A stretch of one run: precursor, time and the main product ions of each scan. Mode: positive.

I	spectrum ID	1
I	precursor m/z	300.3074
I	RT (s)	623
ProductMz|Intensity (%)
89.0591|18
95.0863|31
97.0629|19
97.1034|27
103.0747|100
104.0809|19
107.0845|36
110.1073|19
111.1162|25
112.1199|24
113.9749|17
117.0902|86
118.0961|26
119.0830|22
121.1039|41
123.1150|39
125.0961|18
130.9186|21
136.1184|40
149.1345|21
150.9117|21
150.9989|19
152.9457|33
158.9935|23
159.1422|30
166.9454|53
167.9536|18
185.0508|19
206.8873|21
217.8794|17
221.0989|28
225.9104|18
234.9031|18
242.9776|23
243.9016|21
287.8077|35

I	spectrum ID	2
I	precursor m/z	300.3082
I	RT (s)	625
ProductMz|Intensity (%)
88.9602|20
95.0849|21
96.0923|16
97.0653|19
97.1009|29
99.0793|28
103.0759|100
105.0694|13
107.0850|41
111.1180|31
117.0903|81
120.9894|19
121.1015|30
123.1165|13
125.1005|15
135.1189|34
145.1258|18
146.9658|14
149.1306|28
152.9449|17
158.0066|18
160.1450|19
161.8911|17
164.9288|15
166.9467|29
172.8633|14
182.9863|15
197.0443|18
209.0476|15
215.2059|21
220.9239|14
226.8951|14
247.0718|17
254.8984|14
257.8797|14
282.1544|18

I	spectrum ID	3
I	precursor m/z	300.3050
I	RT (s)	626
ProductMz|Intensity (%)
93.0688|23
94.0714|20
95.0843|42
97.0669|28
103.0749|100
106.9121|22
107.0838|39
109.0991|41
111.0798|45
115.9622|26
117.0908|78
122.1027|26
125.1013|22
130.9262|20
131.1040|27
134.9758|27
136.9408|20
138.9006|24
139.0818|19
139.1120|31
145.1229|23
149.0017|33
153.9173|22
166.8641|20
174.8986|19
175.8690|19
176.9415|52
184.9565|54
194.9483|26
209.9362|20
210.9862|19
237.1135|20
247.1003|27
252.0779|33
258.8775|19
268.8046|29

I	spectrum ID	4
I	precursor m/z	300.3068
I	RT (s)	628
ProductMz|Intensity (%)
95.0320|17
95.0858|28
97.0994|19
101.0587|21
103.0742|100
107.0851|24
109.1025|79
111.0799|24
112.0826|25
118.0939|23
125.0945|18
131.1055|29
132.1097|24
134.9405|19
135.0271|33
148.9347|20
149.1308|24
150.9537|31
156.8820|20
159.9366|29
165.9768|27
166.9473|34
169.0347|20
171.8967|19
176.9048|25
178.9164|21
182.9897|29
184.9564|21
194.9417|35
197.0476|20
198.9213|30
202.8699|35
204.1790|19
209.9684|29
222.0743|18
283.2155|19

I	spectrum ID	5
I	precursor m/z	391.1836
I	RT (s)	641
ProductMz|Intensity (%)
115.0530|27
117.0694|25
121.0268|25
121.0657|26
129.0701|34
142.0796|32
145.0638|27
145.0992|42
149.0579|35
155.0853|43
156.0967|30
157.1002|75
171.0769|29
173.0966|80
175.1114|23
177.0914|24
183.0812|56
201.0927|100
213.0908|23
215.0923|26
215.1035|26
221.1332|47
227.1072|49
229.0872|64
235.1134|24
236.1159|28
247.0999|32
250.1334|24
251.1438|23
254.0870|25
277.1220|59
278.1276|24
287.1062|30
295.1328|43
305.1206|29
323.1328|30

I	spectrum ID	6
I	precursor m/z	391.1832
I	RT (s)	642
ProductMz|Intensity (%)
115.0529|37
117.0699|26
131.0849|28
142.0775|76
143.0839|46
145.0637|45
145.1013|35
155.0856|33
156.0932|72
157.1015|100
158.1031|25
163.0755|29
167.0843|51
171.1150|26
173.0951|77
177.0919|39
183.0809|77
184.0856|25
185.0956|28
201.0921|65
203.1078|26
229.0856|99
231.1210|25
235.1122|38
247.0975|72
249.1280|69
251.1428|28
267.1385|25
277.1207|59
278.1263|28
287.1059|25
295.1348|79
296.1370|27
305.1176|34
323.1298|53
341.1377|25

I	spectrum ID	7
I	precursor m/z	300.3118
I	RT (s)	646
ProductMz|Intensity (%)
95.0882|38
97.0644|58
101.0590|16
103.0758|100
104.0834|19
107.0847|74
109.0998|25
111.1174|16
115.0725|21
117.0910|86
119.0945|21
121.0996|72
121.9566|23
123.1159|27
125.0942|16
133.9711|22
135.0311|34
135.1160|40
144.9081|20
148.9332|17
149.0950|16
151.1457|22
160.9555|16
176.9429|38
181.1621|17
183.0391|21
191.1773|21
195.0094|17
202.0133|19
218.8954|20
221.0801|17
244.9008|21
249.9694|18
258.1002|25
264.0166|19
283.0901|18

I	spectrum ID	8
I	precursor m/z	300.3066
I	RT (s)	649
ProductMz|Intensity (%)
95.0846|16
97.1015|33
103.0751|100
107.0850|56
109.0996|14
113.9616|12
117.0907|55
121.1003|24
122.9924|13
125.9759|12
128.9394|11
132.9354|16
134.8712|11
135.1161|27
136.1203|13
136.8793|12
138.9635|10
139.1145|14
140.0729|11
146.9739|12
150.9160|12
166.9461|18
173.0538|11
176.9422|11
181.1579|13
181.8284|11
184.9568|24
192.9071|10
196.9105|11
199.2027|11
202.8401|11
209.9248|11
212.9500|12
237.0845|11
241.0602|19
251.0746|13

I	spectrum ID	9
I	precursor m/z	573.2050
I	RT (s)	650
ProductMz|Intensity (%)
214.8654|67
242.9238|61
252.9444|84
271.9043|55
288.8959|49
296.8289|82
307.1370|88
311.1852|94
325.8031|55
341.8482|73
350.1493|67
352.9929|51
359.1384|80
369.1818|55
376.1461|59
378.9158|90
392.1744|57
392.2472|71
394.1226|65
394.9690|49
397.8431|55
398.7839|67
399.1085|63
400.8156|53
405.4627|100
407.8506|53
411.1398|67
414.9496|82
436.1411|53
478.7609|82
481.1364|51
495.2443|59
506.7289|76
512.2553|53
559.2167|82
571.2107|88

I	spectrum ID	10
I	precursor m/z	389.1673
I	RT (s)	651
ProductMz|Intensity (%)
98.0979|14
101.0591|40
111.0437|44
130.8872|22
145.0617|17
147.0643|14
149.0212|100
157.1003|23
160.0895|18
162.8540|18
173.0964|23
186.9210|18
192.0072|27
195.8712|24
208.9630|19
232.1257|25
233.0904|18
233.1410|19
234.9281|29
245.0819|16
246.0891|25
250.8086|17
259.9221|21
261.8192|17
267.1334|25
268.8643|19
272.0843|16
282.8779|19
283.1396|28
287.0970|23
293.1816|15
295.1662|23
303.1922|16
311.8476|16
331.2110|21
384.9161|18

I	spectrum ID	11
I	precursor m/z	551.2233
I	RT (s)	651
ProductMz|Intensity (%)
121.0648|15
135.0461|11
159.0807|23
167.0689|11
197.0960|15
217.0883|13
232.0868|12
237.1271|29
243.1008|35
247.1113|42
248.1130|12
249.1252|23
253.0875|12
257.1183|13
265.1231|40
269.1173|15
271.0974|17
275.1073|21
277.1224|21
279.1394|24
293.1164|97
294.1207|13
303.1017|19
307.1349|34
308.1371|16
309.1497|27
311.1289|100
321.1115|71
322.1144|12
325.1429|38
335.1276|88
336.1317|26
339.1232|67
340.1248|19
353.1395|12
354.1473|13

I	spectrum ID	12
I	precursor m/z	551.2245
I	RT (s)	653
ProductMz|Intensity (%)
159.0815|36
163.9403|33
197.0984|31
202.0719|38
209.1326|33
213.0921|37
225.0872|38
229.0827|38
231.1006|33
243.1025|39
245.0817|57
251.1081|44
263.0905|64
264.0953|36
265.1226|39
267.1017|39
268.1425|34
269.1124|32
277.1116|57
279.0988|33
293.1154|100
303.1023|78
305.0078|34
313.1241|34
320.3661|32
321.1135|45
322.1289|42
325.1464|56
326.2203|32
335.1254|57
339.1129|47
347.1151|36
353.1362|50
368.2435|32
389.1674|32
503.0654|34

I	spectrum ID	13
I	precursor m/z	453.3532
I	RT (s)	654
ProductMz|Intensity (%)
100.1120|38
101.1148|8
110.0608|7
111.0438|12
117.1391|6
127.0876|5
128.0691|8
140.0699|11
182.1529|54
183.1560|8
209.1656|48
210.1492|98
211.1528|13
213.1750|6
226.1918|26
227.1763|49
228.1602|8
229.1787|4
268.2153|9
268.7189|5
276.7280|24
277.2276|12
277.7350|7
285.2411|8
308.2708|5
309.2223|8
326.2799|45
327.2849|20
336.2277|19
343.3082|100
344.3087|33
345.3156|6
389.8105|6
435.3342|23
436.3222|4
453.3499|21

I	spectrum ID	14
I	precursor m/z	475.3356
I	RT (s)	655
ProductMz|Intensity (%)
182.1558|20
210.0751|16
210.1479|26
274.1999|15
280.1958|15
323.1531|17
361.1713|23
380.2853|15
383.0711|15
399.1275|15
400.8009|40
401.3164|24
446.3041|16
463.8115|48
472.3140|69
472.8207|100
473.3214|30
473.3797|21
473.8232|19

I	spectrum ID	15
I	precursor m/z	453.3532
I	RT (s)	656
ProductMz|Intensity (%)
100.1117|34
110.0595|8
127.0807|8
128.0694|19
141.1126|7
148.1106|7
164.1466|16
171.9079|7
174.9725|6
175.1114|9
182.1529|70
183.1592|10
199.1815|7
209.1647|25
210.1493|100
211.1514|22
212.9064|6
213.1777|12
226.1904|14
227.1769|20
227.2119|8
228.1774|7
229.0616|6
267.1532|7
276.7252|32
277.2338|11
298.9838|7
308.8672|9
326.2807|27
327.2864|10
336.2272|11
343.3087|62
344.3073|23
376.9444|6
435.3344|8
436.3339|10

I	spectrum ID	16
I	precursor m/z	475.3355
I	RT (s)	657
ProductMz|Intensity (%)
120.9970|98
194.9293|72
203.0246|96
209.9082|59
239.8496|85
241.8371|74
245.9849|63
267.0447|89
282.8885|63
286.8705|65
288.9259|59
302.6905|91
318.8334|100
322.9637|80
328.8693|61
337.1107|63
349.0276|63
361.8417|70
361.9184|67
366.8424|70
370.8852|67
376.3004|76
379.3286|72
382.0100|61
382.8398|70
390.8885|72
399.1034|65
400.0714|76
401.1187|59
415.9544|63
445.3027|61
447.2837|72
454.8135|70
464.3396|70
465.3421|65
472.3196|74

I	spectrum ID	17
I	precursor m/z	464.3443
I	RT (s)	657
ProductMz|Intensity (%)
120.0785|29
157.0958|24
158.9669|27
166.8672|41
203.1032|21
207.0162|36
240.8378|22
256.9531|24
269.0398|28
274.1208|28
285.0981|23
291.1251|24
300.8626|32
313.2061|48
323.0379|27
323.9519|23
338.8356|21
339.7878|23
343.3094|28
343.9571|26
346.0486|24
359.0694|33
368.4024|26
369.9191|28
370.0989|41
383.2442|100
388.9421|22
401.3035|38
408.8515|27
421.1209|23
422.2450|22
425.3922|24
426.0108|45
448.1220|25
454.3431|29
455.8220|32

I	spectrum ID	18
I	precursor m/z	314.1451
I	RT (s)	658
ProductMz|Intensity (%)
89.0375|2
90.0419|1
91.0553|6
92.0576|2
93.0687|1
103.0535|15
117.0332|40
118.0385|5
119.0467|1
121.0643|81
122.0260|1
122.0666|6
131.0513|1
131.9317|1
132.9805|1
134.0344|5
136.0529|4
137.0433|1
145.0281|100
146.0314|13
147.0349|2
147.0665|1
149.0587|10
150.0633|2
162.0290|1
163.0385|1
164.9250|1
166.9463|1
177.0541|68
178.0590|10
194.0795|2
201.0620|1
204.9283|1
217.9248|1
240.0900|1

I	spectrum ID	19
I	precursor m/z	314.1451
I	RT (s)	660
ProductMz|Intensity (%)
91.0533|10
91.9326|2
92.0558|2
95.0081|2
95.0842|2
98.9828|3
103.0538|8
105.0321|4
107.0328|2
111.1162|2
117.0334|37
117.0902|2
118.0343|2
121.0651|58
122.0666|4
130.0642|2
134.0368|4
135.9286|2
144.0418|3
144.9968|3
145.0283|100
146.0328|8
153.0714|2
162.9932|2
168.8683|2
177.0543|65
178.0556|4
179.1413|3
181.0671|3
188.9699|3
213.9647|3
227.0583|2
231.1395|2
241.9591|3
248.9025|3
312.2505|3

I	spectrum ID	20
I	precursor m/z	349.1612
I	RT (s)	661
ProductMz|Intensity (%)
132.9639|8
140.9969|10
153.0163|7
162.9994|6
177.0914|8
179.9550|7
186.8237|8
190.9138|9
194.8770|9
198.9724|10
206.0835|15
207.0106|6
207.0928|12
214.9606|6
222.0690|8
224.9204|8
232.0935|7
234.0780|13
235.0834|65
236.0818|7
244.9765|7
247.1228|7
248.0932|8
253.8533|6
257.1956|6
258.8596|7
261.0671|29
262.0704|10
263.0802|100
264.0841|41
277.0961|8
284.8521|6
306.9007|7
317.1279|73
318.1317|24
326.2479|7

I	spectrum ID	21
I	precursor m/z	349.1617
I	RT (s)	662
ProductMz|Intensity (%)
98.9740|10
116.9477|8
125.0133|10
131.0853|11
155.0138|11
158.9016|10
170.8574|11
172.9920|12
193.0918|13
194.9434|10
200.0045|9
202.8943|12
205.0777|15
206.0812|11
207.0880|19
219.0669|9
231.0494|11
234.0778|20
235.0874|50
236.0882|9
236.9306|14
247.1216|10
249.0788|11
250.8976|11
261.0646|46
262.0692|18
263.0818|100
263.9936|11
264.0860|21
270.0691|10
272.9502|12
290.1341|10
291.9311|12
317.1309|82
318.1327|22
319.1668|10

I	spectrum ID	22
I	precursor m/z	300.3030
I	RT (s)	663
ProductMz|Intensity (%)
95.0849|42
97.0623|30
97.1009|30
100.9885|34
103.0734|100
107.0858|70
109.1005|22
112.0838|31
117.0907|43
118.0771|20
130.9234|23
132.9403|38
135.1155|56
137.0603|22
146.1254|20
147.0340|33
147.9167|22
151.0197|23
151.0390|25
152.9460|30
154.9727|21
156.9470|24
160.9831|22
166.9436|43
167.0179|20
172.9347|22
177.8853|19
182.9888|24
184.9630|21
194.9386|35
204.8614|20
205.0034|22
219.9133|22
231.8631|21
244.9250|20
282.7846|22

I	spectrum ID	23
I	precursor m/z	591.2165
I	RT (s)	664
ProductMz|Intensity (%)
140.0666|24
233.0737|22
243.1399|21
250.8061|26
273.1643|19
276.8745|26
286.8524|19
286.9383|20
294.9114|20
295.8969|18
307.7717|22
315.9972|20
317.8977|22
331.7188|20
336.8318|18
342.7701|18
359.9945|25
367.1530|18
368.1969|20
372.0312|20
377.1481|18
378.8857|19
411.1446|40
413.1560|100
414.0416|18
415.2541|28
418.8103|20
429.1533|94
459.7017|19
466.9583|24
473.4883|19
479.9655|19
493.8726|24
511.7816|27
514.4419|28
549.2247|20

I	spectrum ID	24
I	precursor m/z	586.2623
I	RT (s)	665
ProductMz|Intensity (%)
115.0531|9
144.0881|7
145.0499|7
185.0979|8
215.1044|8
238.0408|8
249.1496|9
252.9993|7
259.9052|10
265.1170|7
268.9488|8
283.1252|9
302.9862|9
324.9127|7
325.1630|8
328.8332|8
357.1335|100
358.1388|20
366.8563|11
371.1520|9
375.0566|9
375.1421|50
376.1476|34
383.2542|8
389.1597|56
390.1558|15
391.2350|11
394.1611|8
409.7487|8
417.1170|9
423.7413|10
429.1494|12
436.7813|8
439.8674|9
511.9650|8
543.4682|8

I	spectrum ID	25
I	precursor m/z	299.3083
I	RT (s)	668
ProductMz|Intensity (%)
91.0511|20
93.0688|13
95.0850|14
103.0744|100
105.0694|16
107.0849|33
108.0874|12
109.0994|25
115.0799|15
115.9516|11
117.0903|53
121.0159|14
121.1006|35
131.1073|15
135.1189|15
149.1354|18
149.9593|12
153.0002|11
154.1314|14
163.0420|11
164.9514|22
167.1036|12
172.9713|18
174.9034|12
194.9351|12
197.9719|12
201.0853|16
212.9509|13
214.9319|12
215.2165|12
219.0711|18
219.8940|12
226.0463|13
231.1418|12
246.9043|13
280.9180|15

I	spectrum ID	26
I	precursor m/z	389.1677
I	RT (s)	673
ProductMz|Intensity (%)
109.0279|34
117.0681|34
139.0033|29
150.0233|34
155.0805|29
159.1163|79
160.1212|38
161.0996|38
171.1194|57
174.9807|35
199.0752|30
203.1065|100
206.9004|28
213.0911|31
219.1107|38
227.1754|38
231.0999|62
233.0846|31
237.1327|38
247.1125|36
259.8508|29
260.8846|29
262.0410|28
265.1206|54
277.1252|28
283.0977|32
283.1341|56
284.1358|37
293.1750|29
300.9494|31
306.3641|32
311.1110|34
312.1295|48
321.1145|34
357.1329|61
373.2133|34

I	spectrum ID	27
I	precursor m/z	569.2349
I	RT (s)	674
ProductMz|Intensity (%)
157.1025|1
185.0968|1
203.1062|1
231.1042|1
265.1215|2
266.1267|1
275.1071|1
283.1312|2
293.1194|2
294.1172|1
302.1484|1
311.1282|4
312.1329|1
330.1422|2
339.1244|3
340.1236|1
357.1327|100
358.1362|24
359.1399|3
375.1437|68
376.1456|16
377.1486|5
389.1595|24
390.1626|6
391.1656|1
393.1540|5
394.1581|1

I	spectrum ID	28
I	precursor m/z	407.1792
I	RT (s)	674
ProductMz|Intensity (%)
95.0844|23
98.9755|18
125.0413|20
129.0671|32
132.9611|27
144.9622|24
157.0982|24
158.1013|19
159.1189|18
163.1469|21
179.9722|22
185.0974|31
196.0872|19
221.0411|21
227.1053|25
229.9195|20
233.0813|27
237.9370|19
238.1324|20
243.0440|23
245.0326|20
255.0066|27
273.9339|24
283.1380|21
283.9103|19
287.0877|19
297.2636|21
301.1443|18
304.8872|18
311.1354|32
325.0471|20
357.1340|100
358.1381|24
375.1335|19
376.1458|35
403.2797|23

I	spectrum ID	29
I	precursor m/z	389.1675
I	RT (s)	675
ProductMz|Intensity (%)
107.0847|33
116.0550|42
129.0595|52
141.0699|34
147.0708|31
150.0465|29
152.0614|35
157.0989|42
159.1180|66
163.1112|34
170.0839|40
171.1155|41
172.1199|35
173.0973|28
181.1035|29
185.0958|100
187.0751|31
209.1391|29
210.1373|34
215.1027|31
226.9691|33
237.1295|36
238.1304|33
241.1257|50
251.0410|33
259.8066|39
277.8109|32
283.1332|48
285.1750|29
288.9758|34
294.1244|29
329.1510|36
357.1373|61
358.1285|31
375.1417|60
376.1379|35

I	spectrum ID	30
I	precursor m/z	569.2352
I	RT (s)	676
ProductMz|Intensity (%)
109.0235|2
127.0371|2
145.0964|2
159.1124|3
171.1178|2
203.1076|2
209.1008|2
231.1036|5
232.1097|2
249.1246|2
258.0497|2
265.1223|7
266.1276|2
268.1364|2
279.0518|2
283.1313|5
293.1138|6
301.1422|3
302.1568|2
311.1263|3
320.8526|2
322.1164|2
329.1367|3
339.1244|6
357.1335|100
358.1346|28
359.1398|6
375.1437|82
376.1491|11
376.4156|2
377.1483|3
383.8946|2
389.1597|28
390.1624|9
393.1548|10
485.9587|2

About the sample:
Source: Tinospora crispa
Acquired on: maXis
Preparation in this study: Stems macerated in dichloromethane for 72 h or boiled in water for 10 min then lyophilised; UHPLC-ESI-QTOF (maXis) MS/MS, positive mode.
Sample: method: maXis QTOF, LC-MS/MS; material: stem extract
Study: Tinospora crispa stem
Accession: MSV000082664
